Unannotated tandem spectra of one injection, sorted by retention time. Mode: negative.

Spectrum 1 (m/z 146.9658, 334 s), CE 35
    61.9881=999

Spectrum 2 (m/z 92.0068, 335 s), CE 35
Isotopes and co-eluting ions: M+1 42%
    62.6832=999
    63.1737=821
    74.7566=759
    74.7962=828
    78.2219=851

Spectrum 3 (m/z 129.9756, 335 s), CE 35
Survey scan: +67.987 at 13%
    61.9881=999

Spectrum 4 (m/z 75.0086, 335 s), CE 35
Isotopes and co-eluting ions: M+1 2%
    57.7149=185
    57.7780=205
    75.0084=999

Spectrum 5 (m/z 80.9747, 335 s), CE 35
    50.9037=892
    55.4049=908
    56.6073=999
    58.1227=873
    58.5757=743
    70.8878=735
    72.7679=808

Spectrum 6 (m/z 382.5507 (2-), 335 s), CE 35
    54.9247=89
    72.1320=84
    78.9588=999
    88.1070=79
    95.5836=79
    110.7575=84
    129.3736=90
    134.0468=474
    136.2794=81
    142.3762=84
    153.2067=83
    154.9789=81
    357.0894=92
    419.0438=90
    462.6666=85
    491.1467=97
    650.7274=106
    686.1437=127
    687.1385=99
    717.8041=88
    753.5093=102
    763.7541=77

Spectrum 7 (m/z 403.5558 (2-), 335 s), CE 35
    54.5222=94
    68.1018=94
    68.7824=86
    78.9587=999
    86.8025=85
    92.8187=84
    124.2621=101
    134.0468=359
    158.9246=108
    221.6632=85
    229.2660=89
    243.8797=109
    244.1579=89
    261.8897=110
    289.7051=101
    289.8854=151
    353.5376=87
    397.0265=86
    524.0004=83
    578.9896=108
    703.7315=95
    727.5164=103

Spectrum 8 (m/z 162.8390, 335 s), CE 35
    50.9176=264
    57.9044=352
    61.9879=379
    80.0539=252
    85.0021=262
    161.1935=254
    162.8387=999

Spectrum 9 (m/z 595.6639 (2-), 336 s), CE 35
    78.9587=552
    82.9912=85
    139.0006=91
    145.0610=97
    158.9249=300
    172.4910=89
    173.5366=115
    173.5418=316
    176.7808=89
    272.9569=96
    354.1011=91
    369.3820=89
    384.9837=253
    402.9942=290
    420.7623=85
    442.1949=150
    462.8468=88
    508.9986=112
    586.6578=94
    595.6637=999
    603.2612=96
    895.2952=107

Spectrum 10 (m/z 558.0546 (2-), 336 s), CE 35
    50.6809=84
    62.3658=90
    63.7974=82
    67.7528=89
    69.6131=83
    76.7400=86
    78.9588=884
    90.5892=98
    175.3743=86
    222.2011=88
    273.8819=113
    326.0424=154
    558.0541=999
    790.0609=108
    810.0745=109
    923.4287=86
    931.8940=108

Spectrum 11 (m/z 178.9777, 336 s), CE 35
    55.0779=158
    63.9708=153
    85.8725=156
    86.1028=150
    90.9979=999
    91.0004=189
    97.0882=143
    119.8471=173
    134.9874=739
    170.1169=177

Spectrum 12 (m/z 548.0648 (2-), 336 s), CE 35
    78.9587=999
    96.9693=33
    128.0347=81
    143.0459=117
    179.0452=34
    272.0891=66
    285.9207=34
    304.0607=31
    529.9449=37
    538.5594=48
    548.0636=341
    823.0379=36
    1016.1766=45

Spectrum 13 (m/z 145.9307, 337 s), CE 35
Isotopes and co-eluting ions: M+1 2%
    61.9881=999
    68.8837=213
    96.0224=190
    141.9626=187

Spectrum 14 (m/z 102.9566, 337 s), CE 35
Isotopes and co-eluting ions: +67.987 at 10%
    54.5852=865
    57.8236=999
    60.4423=770
    65.3807=837
    65.9418=903
    67.6032=860
    70.4023=927
    80.1340=918
    96.9437=986

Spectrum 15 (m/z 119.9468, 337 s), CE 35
    57.7999=74
    61.9881=999
    73.9539=60
    98.2182=65

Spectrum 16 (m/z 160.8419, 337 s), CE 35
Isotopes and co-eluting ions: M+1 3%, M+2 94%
    51.2288=323
    65.0049=353
    71.8474=363
    74.3049=352
    82.2660=348
    104.9858=554
    160.8415=999

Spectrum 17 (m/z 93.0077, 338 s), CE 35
    55.3076=999
    55.6826=866
    76.9841=885

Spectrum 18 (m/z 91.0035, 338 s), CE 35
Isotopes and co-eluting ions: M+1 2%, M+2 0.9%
    57.5179=856
    58.5585=869
    64.6982=954
    72.0005=891
    75.0023=999
    81.5279=864
    85.3404=893
    86.7618=957

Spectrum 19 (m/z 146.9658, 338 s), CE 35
    61.9881=999

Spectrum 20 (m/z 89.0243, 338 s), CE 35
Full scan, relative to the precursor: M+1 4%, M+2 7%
    50.0037=137
    50.5471=159
    57.0251=168
    79.4099=179
    89.0241=999

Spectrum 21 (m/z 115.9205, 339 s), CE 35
    54.0848=372
    65.0329=425
    99.9254=999
    108.0709=442
    115.9200=580

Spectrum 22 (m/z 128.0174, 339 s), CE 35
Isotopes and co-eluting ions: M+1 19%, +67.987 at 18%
    51.0490=848
    63.0078=999
    64.9345=940
    74.8797=903
    85.1068=903
    101.0061=963

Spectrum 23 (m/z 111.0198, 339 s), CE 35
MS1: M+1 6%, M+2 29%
    55.0033=998
    71.0123=951
    80.9287=913
    95.8569=999

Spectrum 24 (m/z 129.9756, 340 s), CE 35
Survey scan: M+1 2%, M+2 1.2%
    61.9881=999

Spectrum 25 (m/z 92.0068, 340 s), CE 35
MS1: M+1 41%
    54.2697=852
    54.7753=827
    57.4561=956
    60.5487=999
    62.6889=966
    75.5130=978

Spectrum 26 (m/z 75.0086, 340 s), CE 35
    53.5083=239
    54.1889=236
    62.6518=201
    64.7075=218
    75.0083=999

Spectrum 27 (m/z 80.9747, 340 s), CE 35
    55.9701=911
    56.2091=896
    57.8362=847
    60.2014=885
    63.0539=999
    63.1106=958

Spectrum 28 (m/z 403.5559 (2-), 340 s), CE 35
    53.9331=100
    54.5031=91
    58.0239=91
    61.3393=96
    73.2836=89
    78.9587=999
    134.0468=342
    158.9249=108
    173.5415=178
    180.7288=84
    196.5224=110
    210.8348=101
    241.7962=88
    243.8792=199
    261.8903=163
    353.4140=88
    371.2533=101
    380.7715=91
    420.4061=95
    504.3074=102
    527.0730=99
    770.9164=96

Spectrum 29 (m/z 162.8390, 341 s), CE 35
    61.9879=999
    76.0540=545
    92.9951=634
    118.9921=790
    157.8123=734
    162.8385=946

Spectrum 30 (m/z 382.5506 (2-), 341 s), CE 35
    52.7277=94
    54.3014=88
    61.1425=91
    61.9880=95
    62.0841=79
    64.3032=91
    66.7560=85
    78.9588=999
    79.2596=79
    81.9531=87
    83.7582=78
    88.5306=95
    90.1264=82
    92.5589=87
    120.3155=85
    134.0469=494
    145.1210=87
    161.4034=83
    227.3741=97
    339.0793=170
    357.0904=114
    512.9843=85

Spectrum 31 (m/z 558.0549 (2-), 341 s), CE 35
    50.3379=302
    55.4427=335
    60.6494=358
    75.6377=333
    78.9586=612
    147.5292=381
    173.5548=999
    183.0191=301
    185.7064=297
    264.7752=331
    302.1342=350
    920.7987=352
    1057.0902=348
    1062.3727=400

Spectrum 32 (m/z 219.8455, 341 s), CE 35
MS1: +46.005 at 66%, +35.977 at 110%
    66.0887=316
    69.7136=260
    71.5514=243
    74.0817=244
    163.0442=261
    173.5558=999

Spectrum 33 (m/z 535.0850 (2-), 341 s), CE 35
    62.2497=174
    72.1996=150
    72.4041=161
    76.0086=156
    78.9588=999
    84.0065=198
    91.7148=146
    98.7561=179
    129.0549=142
    149.9735=168
    149.9866=164
    149.9993=196
    150.0062=242
    150.0128=212
    150.0433=160
    173.5435=307
    286.3975=182
    338.2878=146
    343.9128=177
    408.0121=271
    535.0845=593
    842.6448=189

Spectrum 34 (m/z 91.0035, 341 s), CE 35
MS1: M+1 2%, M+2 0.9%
    53.7970=998
    57.3611=925
    68.3108=999
    82.8212=812
    89.0081=822

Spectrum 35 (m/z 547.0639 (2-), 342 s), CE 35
    56.6196=125
    59.6329=112
    63.3891=134
    70.7788=106
    78.9587=999
    81.0617=121
    83.9044=123
    90.1468=113
    93.7562=136
    95.3693=117
    117.6083=122
    132.5970=112
    149.1978=117
    168.6051=118
    219.0993=120
    261.3401=125
    293.7559=125
    339.2052=111
    547.0638=551
    729.4254=135
    937.3593=138
    1089.0457=119

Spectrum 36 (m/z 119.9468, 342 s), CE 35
    55.0621=84
    55.3943=72
    61.9881=999
    64.8480=79
    70.6411=72
    74.5862=69
    80.6662=75
    86.8338=73
    115.2373=70

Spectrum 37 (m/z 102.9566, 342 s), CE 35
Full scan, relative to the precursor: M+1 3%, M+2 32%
    53.7350=883
    62.6619=850
    63.0486=872
    70.6476=868
    97.4826=916
    101.4064=999

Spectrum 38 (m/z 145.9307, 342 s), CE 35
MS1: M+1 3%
    60.4228=325
    61.9879=999
    62.6779=349
    63.1546=282
    72.0199=318
    76.7880=303
    77.7516=353
    78.1802=356
    123.7178=337
    134.3850=311

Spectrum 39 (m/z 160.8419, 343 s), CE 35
    59.0597=290
    67.0961=348
    68.0181=284
    84.1015=293
    84.1044=385
    98.0280=362
    104.9859=411
    150.1308=310
    160.8416=999

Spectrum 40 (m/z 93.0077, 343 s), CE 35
    56.1280=857
    63.1237=768
    69.7814=758
    69.9444=776
    76.5731=913
    87.8710=999

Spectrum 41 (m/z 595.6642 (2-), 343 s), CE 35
    61.9878=76
    68.5251=78
    78.6397=85
    78.9587=375
    79.8674=79
    85.5123=79
    111.0195=97
    135.8918=91
    149.9894=78
    150.0021=90
    158.9248=243
    173.5535=200
    270.8622=88
    272.9572=97
    384.9837=92
    402.9950=231
    437.5009=76
    442.1953=129
    472.6615=86
    595.6640=999
    617.2089=98
    788.3322=109

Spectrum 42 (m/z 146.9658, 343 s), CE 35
    61.9881=999

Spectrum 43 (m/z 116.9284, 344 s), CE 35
    73.0292=238
    73.0958=41
    99.9255=999
    116.9282=671

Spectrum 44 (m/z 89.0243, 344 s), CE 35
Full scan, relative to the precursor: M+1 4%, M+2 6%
    54.4416=134
    55.3558=117
    72.0638=137
    73.9573=127
    89.0241=999

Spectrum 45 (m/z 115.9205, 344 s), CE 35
    64.5203=367
    79.3921=404
    97.7772=358
    99.9253=999
    100.0231=439
    104.7777=433
    115.9204=662

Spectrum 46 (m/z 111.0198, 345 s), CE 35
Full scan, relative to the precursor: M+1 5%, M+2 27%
    59.4106=881
    62.6393=828
    65.8046=876
    69.1117=942
    91.1762=974
    92.4421=939
    93.2271=999

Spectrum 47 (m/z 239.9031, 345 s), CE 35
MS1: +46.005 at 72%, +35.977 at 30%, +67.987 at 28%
    61.9880=789
    143.8726=920
    150.0017=999
    154.8243=838

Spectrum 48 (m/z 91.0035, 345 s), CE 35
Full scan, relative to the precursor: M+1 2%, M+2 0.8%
    50.9613=785
    51.9306=847
    52.5964=999
    57.0814=727
    61.2119=796
    74.4937=916
    74.7984=763

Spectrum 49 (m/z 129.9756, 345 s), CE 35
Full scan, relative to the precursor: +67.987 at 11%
    61.9881=999

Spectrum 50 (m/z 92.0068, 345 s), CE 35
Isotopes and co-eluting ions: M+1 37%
    62.8406=864
    65.6848=904
    70.5041=851
    71.1360=999
    85.2917=966

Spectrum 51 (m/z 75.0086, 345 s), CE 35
    56.4254=173
    60.0001=188
    68.8529=173
    75.0084=999

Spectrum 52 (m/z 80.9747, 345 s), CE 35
    51.7509=999
    54.2425=839
    72.2298=930

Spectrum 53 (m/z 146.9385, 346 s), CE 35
    61.9881=999

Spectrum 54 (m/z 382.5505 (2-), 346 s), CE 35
    53.4367=83
    70.0157=78
    78.9588=999
    95.2228=87
    96.9693=99
    104.5852=81
    104.6115=86
    112.2322=92
    133.6023=87
    134.0468=381
    158.9250=182
    166.0334=81
    173.5437=377
    178.1462=81
    211.8078=78
    243.9112=101
    264.0988=92
    339.0782=101
    686.1377=119
    761.6179=96
    761.6975=108

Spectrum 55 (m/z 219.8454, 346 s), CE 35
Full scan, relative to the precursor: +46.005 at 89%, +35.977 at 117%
    50.3694=870
    52.1636=775
    57.8602=859
    58.2863=886
    58.8317=910
    59.1192=840
    64.3926=847
    69.1467=924
    69.8856=881
    69.9218=873
    90.5009=797
    110.4886=909
    117.0353=812
    127.5891=820
    128.6078=843
    129.4792=977
    158.2871=822
    177.4885=999
    179.6653=902

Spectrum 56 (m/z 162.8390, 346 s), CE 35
    57.9064=254
    61.9879=533
    64.9814=266
    65.0717=257
    82.9000=233
    118.9922=441
    140.1730=239
    162.8387=999

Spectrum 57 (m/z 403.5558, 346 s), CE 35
    61.9880=122
    78.9587=999
    84.0112=142
    96.9693=143
    107.0437=114
    132.8661=134
    134.0469=578
    144.1829=172
    158.9247=217
    209.2556=144
    237.2904=139
    246.8086=152
    271.8332=144
    315.0236=153

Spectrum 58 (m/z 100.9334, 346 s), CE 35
    53.9667=805
    59.0243=999
    68.9429=956
    87.0225=946

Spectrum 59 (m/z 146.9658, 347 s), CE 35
    61.9881=999

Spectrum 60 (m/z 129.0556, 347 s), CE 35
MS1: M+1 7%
    52.5888=562
    57.8745=600
    61.5091=527
    61.9880=955
    64.5938=562
    64.8971=525
    69.5074=615
    74.3040=654
    88.2149=568
    95.2115=591
    129.0553=999

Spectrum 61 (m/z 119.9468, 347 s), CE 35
    60.6820=82
    61.2532=73
    61.9881=999
    63.3171=74
    77.0892=88
    88.4690=76
    108.2119=71

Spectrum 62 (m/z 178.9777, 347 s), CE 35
    64.9125=240
    69.0305=258
    83.0641=254
    90.9976=999
    134.9875=916
    136.0790=233
    139.8204=231
    178.9772=277

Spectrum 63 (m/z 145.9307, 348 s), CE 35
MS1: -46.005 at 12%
    52.9402=239
    61.9879=999
    68.0737=232
    99.0127=251
    118.0167=245

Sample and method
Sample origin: Vibrio cholerae
MS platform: Thermo Fusion Orbitrap
Material: bacterial cells
Strain: N16961 background
Method: rp neg
Run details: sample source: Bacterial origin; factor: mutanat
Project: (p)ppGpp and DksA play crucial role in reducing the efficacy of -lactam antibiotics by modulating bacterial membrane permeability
